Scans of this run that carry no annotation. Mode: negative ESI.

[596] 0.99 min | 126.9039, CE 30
126.9328 : 1 | 126.9039 : 100 | 126.8810 : 2

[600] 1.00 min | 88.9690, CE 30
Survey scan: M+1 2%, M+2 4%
88.9690 : 100 | 60.9740 : 43

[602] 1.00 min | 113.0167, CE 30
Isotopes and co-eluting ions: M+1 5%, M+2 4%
113.0168 : 100 | 104.0789 : 29 | 68.9945 : 48 | 68.0957 : 27

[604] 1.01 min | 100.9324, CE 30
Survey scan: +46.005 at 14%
100.9323 : 100 | 97.9380 : 2 | 51.0168 : 1

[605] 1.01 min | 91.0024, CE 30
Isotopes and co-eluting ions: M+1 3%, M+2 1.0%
64.0179 : 24 | 59.9221 : 18 | 51.9361 : 19 | 50.0023 : 100

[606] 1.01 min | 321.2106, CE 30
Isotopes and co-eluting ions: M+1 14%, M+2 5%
321.2106 : 100 | 215.3468 : 3 | 96.9589 : 19

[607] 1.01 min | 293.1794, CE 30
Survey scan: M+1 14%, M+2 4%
293.1794 : 100 | 193.1593 : 1 | 96.9589 : 28

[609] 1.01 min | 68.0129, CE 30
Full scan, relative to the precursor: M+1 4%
68.0128 : 100 | 65.9972 : 3 | 50.0023 : 9

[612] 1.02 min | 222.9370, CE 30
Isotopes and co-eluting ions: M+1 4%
126.9039 : 100

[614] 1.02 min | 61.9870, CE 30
61.9870 : 100

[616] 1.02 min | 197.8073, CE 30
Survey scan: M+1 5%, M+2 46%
197.8074 : 100 | 162.8382 : 95 | 160.8412 : 35

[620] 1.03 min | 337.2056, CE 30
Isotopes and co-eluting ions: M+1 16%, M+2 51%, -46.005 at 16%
337.2057 : 100 | 279.1637 : 6 | 218.0215 : 2 | 152.8704 : 1 | 144.9087 : 1 | 96.9588 : 18 | 80.9638 : 1 | 64.9511 : 4

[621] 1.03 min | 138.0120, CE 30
108.0205 : 100 | 96.9849 : 4 | 68.9825 : 4 | 65.0132 : 7

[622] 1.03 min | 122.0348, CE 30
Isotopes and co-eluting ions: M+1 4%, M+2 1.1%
122.0317 : 68 | 104.8509 : 13 | 103.9893 : 12 | 95.0238 : 100 | 61.9871 : 27

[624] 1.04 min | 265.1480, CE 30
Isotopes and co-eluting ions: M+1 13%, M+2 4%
265.1479 : 100 | 96.9589 : 33

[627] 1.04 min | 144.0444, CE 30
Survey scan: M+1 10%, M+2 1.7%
144.0444 : 100 | 116.0494 : 1

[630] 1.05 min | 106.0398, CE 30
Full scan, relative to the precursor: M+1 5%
106.0398 : 71 | 65.0132 : 100

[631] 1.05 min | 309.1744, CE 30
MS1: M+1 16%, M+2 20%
309.1743 : 100 | 214.8257 : 1 | 96.9589 : 12

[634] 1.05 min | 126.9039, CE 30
126.9039 : 100 | 121.1125 : 1 | 61.9638 : 1

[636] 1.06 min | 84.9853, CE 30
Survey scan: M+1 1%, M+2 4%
84.9854 : 4 | 57.9743 : 100

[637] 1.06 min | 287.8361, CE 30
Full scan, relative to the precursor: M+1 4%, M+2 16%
229.8607 : 100 | 165.9160 : 5 | 57.9743 : 9

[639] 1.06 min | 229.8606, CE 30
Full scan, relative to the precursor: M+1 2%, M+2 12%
229.8607 : 100 | 165.9159 : 33 | 57.9743 : 95

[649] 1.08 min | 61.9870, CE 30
61.9870 : 100

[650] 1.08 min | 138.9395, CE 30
104.5425 : 6 | 57.9743 : 100 | 55.0674 : 6

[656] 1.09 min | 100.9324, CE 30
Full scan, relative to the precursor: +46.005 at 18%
100.9324 : 100 | 56.1641 : 2

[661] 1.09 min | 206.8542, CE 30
206.8543 : 62 | 57.9743 : 100

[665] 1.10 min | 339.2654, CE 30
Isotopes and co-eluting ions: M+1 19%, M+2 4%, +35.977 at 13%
339.2657 : 36 | 240.1604 : 37 | 214.1808 : 100 | 196.1702 : 6

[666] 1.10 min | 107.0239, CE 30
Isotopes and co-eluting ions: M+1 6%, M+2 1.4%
107.0239 : 100 | 94.5307 : 80 | 72.2646 : 94 | 71.6031 : 95

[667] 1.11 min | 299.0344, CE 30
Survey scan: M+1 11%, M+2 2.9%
299.0344 : 57 | 171.1019 : 2 | 141.0450 : 4 | 96.9588 : 100 | 95.9510 : 3 | 79.9561 : 12

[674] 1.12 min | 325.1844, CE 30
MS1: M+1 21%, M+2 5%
325.1845 : 100 | 183.0115 : 3 | 81.2939 : 1

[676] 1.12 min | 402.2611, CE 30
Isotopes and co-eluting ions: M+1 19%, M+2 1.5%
213.9771 : 8 | 61.9870 : 100

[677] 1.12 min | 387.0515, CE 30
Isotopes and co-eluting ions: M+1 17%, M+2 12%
96.9588 : 100 | 95.9511 : 4

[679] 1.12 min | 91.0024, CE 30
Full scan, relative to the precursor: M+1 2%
86.9643 : 100 | 85.0894 : 77 | 80.1127 : 83 | 79.9896 : 84 | 72.9164 : 70 | 69.0326 : 72 | 63.9076 : 73

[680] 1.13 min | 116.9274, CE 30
116.9274 : 100 | 99.9246 : 18 | 84.0101 : 1 | 73.0281 : 3

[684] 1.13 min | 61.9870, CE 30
61.9870 : 100

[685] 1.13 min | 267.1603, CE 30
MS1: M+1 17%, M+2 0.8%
267.1614 : 8 | 223.1702 : 100

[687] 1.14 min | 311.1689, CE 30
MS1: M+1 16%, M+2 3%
311.1689 : 100 | 183.0114 : 4

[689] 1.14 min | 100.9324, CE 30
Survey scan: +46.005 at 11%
100.9324 : 100 | 73.0281 : 7 | 59.0125 : 2

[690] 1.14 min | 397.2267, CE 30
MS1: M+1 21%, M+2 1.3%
397.2265 : 100 | 358.8327 : 1 | 346.8077 : 1 | 312.1718 : 1 | 218.1165 : 1 | 218.0935 : 1 | 122.9743 : 1 | 96.9588 : 17 | 50.9478 : 1

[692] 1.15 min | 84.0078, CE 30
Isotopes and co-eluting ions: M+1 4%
84.0078 : 100 | 78.0750 : 9 | 50.6708 : 8

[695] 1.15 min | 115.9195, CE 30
115.9200 : 39 | 89.0134 : 41 | 62.0350 : 30 | 57.9748 : 100

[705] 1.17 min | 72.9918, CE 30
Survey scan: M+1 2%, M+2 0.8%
72.9918 : 100

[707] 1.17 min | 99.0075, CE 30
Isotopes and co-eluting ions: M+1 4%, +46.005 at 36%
99.0079 : 100 | 71.0125 : 75

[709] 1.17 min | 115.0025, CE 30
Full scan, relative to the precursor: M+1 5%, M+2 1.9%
115.0027 : 100 | 87.0075 : 20 | 72.9640 : 14 | 71.0127 : 65

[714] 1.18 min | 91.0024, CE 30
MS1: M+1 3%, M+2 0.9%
88.0573 : 93 | 82.0907 : 100 | 62.9533 : 95

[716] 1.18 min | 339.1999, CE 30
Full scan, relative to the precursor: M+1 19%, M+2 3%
339.1996 : 100 | 183.0113 : 3

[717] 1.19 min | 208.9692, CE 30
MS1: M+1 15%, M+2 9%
208.9694 : 12 | 129.0115 : 8 | 126.9960 : 100 | 102.0007 : 4 | 83.9900 : 66 | 80.9639 : 45

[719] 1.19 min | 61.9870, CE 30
61.9870 : 100

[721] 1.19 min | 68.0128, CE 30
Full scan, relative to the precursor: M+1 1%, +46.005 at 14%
68.0128 : 100 | 65.9973 : 3 | 50.0023 : 74

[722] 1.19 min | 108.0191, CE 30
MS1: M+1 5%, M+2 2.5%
108.0191 : 12 | 65.9972 : 100

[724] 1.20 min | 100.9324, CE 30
100.9323 : 100 | 73.0283 : 2 | 59.0129 : 1

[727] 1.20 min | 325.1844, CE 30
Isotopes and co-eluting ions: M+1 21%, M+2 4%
325.1842 : 100 | 183.0114 : 5

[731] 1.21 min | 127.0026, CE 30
126.9254 : 1 | 126.9038 : 100 | 126.8807 : 1 | 126.8765 : 1

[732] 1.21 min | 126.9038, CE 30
126.9322 : 1 | 126.9266 : 1 | 126.9038 : 100 | 126.8816 : 1

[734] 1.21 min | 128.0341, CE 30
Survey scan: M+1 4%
128.0343 : 100 | 107.8962 : 2 | 103.3991 : 3 | 75.8537 : 2 | 67.5441 : 2 | 61.3679 : 2 | 50.2832 : 2

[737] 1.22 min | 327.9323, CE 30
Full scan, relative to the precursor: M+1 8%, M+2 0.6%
126.9039 : 100

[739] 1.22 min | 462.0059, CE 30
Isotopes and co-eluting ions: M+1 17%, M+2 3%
126.9039 : 100

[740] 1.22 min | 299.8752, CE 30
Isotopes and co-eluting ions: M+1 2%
254.8175 : 7 | 126.9039 : 100

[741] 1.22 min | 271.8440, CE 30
271.8440 : 11 | 254.8173 : 11 | 126.9039 : 100

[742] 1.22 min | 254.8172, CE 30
254.8173 : 15 | 175.0240 : 2 | 126.9039 : 100

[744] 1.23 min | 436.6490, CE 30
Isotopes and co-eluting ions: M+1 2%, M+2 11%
126.9039 : 100

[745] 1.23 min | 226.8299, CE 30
226.8300 : 100 | 99.9246 : 34

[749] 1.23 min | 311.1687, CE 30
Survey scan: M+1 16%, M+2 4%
311.1686 : 100 | 183.0114 : 6

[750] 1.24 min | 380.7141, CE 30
380.7141 : 20 | 126.9039 : 100

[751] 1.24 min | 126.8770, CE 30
126.9268 : 1 | 126.9039 : 100 | 126.8741 : 1

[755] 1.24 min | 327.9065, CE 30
126.9039 : 100

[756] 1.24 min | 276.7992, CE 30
276.7993 : 100 | 126.9039 : 73

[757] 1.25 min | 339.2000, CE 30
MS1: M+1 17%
339.1998 : 100 | 184.0193 : 1 | 183.0112 : 1

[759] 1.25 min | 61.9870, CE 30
61.9870 : 100

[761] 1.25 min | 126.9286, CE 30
126.9306 : 1 | 126.9270 : 1 | 126.9039 : 100 | 126.8819 : 1

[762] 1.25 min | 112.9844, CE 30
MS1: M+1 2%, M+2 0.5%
112.9844 : 4 | 68.9944 : 100

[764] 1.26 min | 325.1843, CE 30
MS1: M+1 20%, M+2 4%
325.1843 : 100 | 184.0194 : 2 | 183.0110 : 1

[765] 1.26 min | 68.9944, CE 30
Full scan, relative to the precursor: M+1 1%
68.9944 : 100

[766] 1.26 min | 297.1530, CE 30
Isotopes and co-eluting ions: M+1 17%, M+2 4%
297.1528 : 100 | 183.0114 : 6

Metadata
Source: Arabidopsis thaliana
Mass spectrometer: Thermo Q Exactive HF hybrid Orbitrap
Method: HILIC amide, negative mode
Material: plant tissue
Project: Arabidopsis Nit1 knockout metabolomics
